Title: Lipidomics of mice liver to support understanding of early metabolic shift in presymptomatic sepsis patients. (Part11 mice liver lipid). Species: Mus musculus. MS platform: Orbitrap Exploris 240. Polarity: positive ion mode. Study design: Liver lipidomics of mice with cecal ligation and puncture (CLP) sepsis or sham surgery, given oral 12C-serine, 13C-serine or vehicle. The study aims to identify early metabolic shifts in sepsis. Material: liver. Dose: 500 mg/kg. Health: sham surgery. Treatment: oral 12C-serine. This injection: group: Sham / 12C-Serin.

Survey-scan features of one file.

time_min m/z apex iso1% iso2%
13.17 750.804 2.2e5 - -
13.17 584.473 2.2e5 - -
13.17 771.565 2.0e5 - -
13.18 758.566 8.9e5 - -
13.18 834.612 8.7e5 - -
13.18 784.579 7.8e5 - -
13.18 1082.302 5.1e5 74 -
13.18 786.603 4.7e5 - -
13.18 727.875 4.5e5 - -
13.18 798.259 4.4e5 - -
13.18 765.312 4.4e5 - -
13.18 438.379 4.4e5 - -
13.18 853.626 4.3e5 - -
13.18 526.432 4.2e5 - -
13.18 770.815 4.0e5 - -
13.18 818.599 4.0e5 - -
13.18 468.390 3.8e5 - -
13.18 1072.301 3.1e5 103 -
13.18 787.449 3.1e5 - -
13.18 1082.553 2.8e5 - -
13.18 850.620 2.5e5 - -
13.18 803.837 2.5e5 - -
13.19 739.547 8.0e5 73 52
13.19 785.202 7.5e5 - -
13.19 846.635 6.8e5 - -
13.19 762.560 6.5e5 - -
13.19 785.327 6.3e5 - -
13.19 755.221 5.7e5 88 -
13.19 804.088 5.6e5 - -
13.19 777.234 4.5e5 - -
13.19 769.898 4.2e5 - -
13.19 777.073 4.0e5 - -
13.19 361.366 3.7e5 - -
13.19 753.838 3.5e5 - -
13.19 730.871 3.4e5 - -
13.19 748.050 3.3e5 - -
13.19 721.534 3.3e5 - -
13.19 699.470 3.2e5 - -
13.19 743.045 3.0e5 - -
13.19 842.120 3.0e5 - -
13.19 752.885 2.8e5 - -
13.19 556.442 2.7e5 - -
13.19 533.280 2.6e5 - -
13.19 984.725 2.1e5 - -
13.20 662.572 1.1e6 50 -
13.20 614.551 1.1e6 49 -
13.20 779.572 1.1e6 - -
13.20 285.221 9.5e5 - -
13.20 639.566 9.2e5 - -
13.20 805.591 8.6e5 67 -
13.20 774.568 8.6e5 - -
13.20 810.720 8.2e5 - -
13.20 808.967 7.4e5 - -
13.20 809.093 7.0e5 76 -
13.20 752.557 7.0e5 56 -
13.20 892.660 6.6e5 - -
13.20 768.560 6.0e5 - -
13.20 339.289 5.7e5 - -
13.20 586.520 5.7e5 - -
13.20 523.451 5.6e5 - -
13.20 778.578 5.6e5 - -
13.20 796.210 5.5e5 - -
13.20 768.941 5.4e5 - -
13.20 592.567 5.2e5 - -
13.20 791.584 4.9e5 - -
13.20 765.062 4.9e5 - -
13.20 782.075 4.7e5 - -
13.20 625.237 4.3e5 - -
13.20 650.572 4.2e5 - -
13.20 779.403 4.0e5 - -
13.20 1068.042 3.7e5 - -
13.20 743.211 3.6e5 - -
13.20 811.098 3.6e5 - -
13.20 541.461 3.2e5 - -
13.20 816.595 3.2e5 - -
13.20 787.328 3.0e5 - -
13.20 761.810 2.9e5 - -
13.20 1006.720 2.7e5 81 -
13.21 772.583 1.2e6 54 -
13.21 810.599 1.0e6 - -
13.21 703.482 8.0e5 - -
13.21 798.085 7.8e5 - -
13.21 758.224 7.8e5 34 -
13.21 792.583 7.3e5 - -
13.21 730.539 6.6e5 - -
13.21 770.566 6.4e5 - -
13.21 786.955 6.0e5 - -
13.21 203.086 5.4e5 - -
13.21 701.524 5.1e5 - -
13.21 482.405 5.1e5 - -
13.21 750.219 4.9e5 - -
13.21 733.540 4.9e5 - -
13.21 745.051 4.8e5 - -
13.21 867.636 4.8e5 - -
13.21 881.057 4.8e5 - -
13.21 793.917 4.7e5 - -
13.21 714.525 4.7e5 - -
13.21 1053.280 4.6e5 - -
13.21 781.451 4.5e5 - -
13.21 830.734 4.4e5 - -
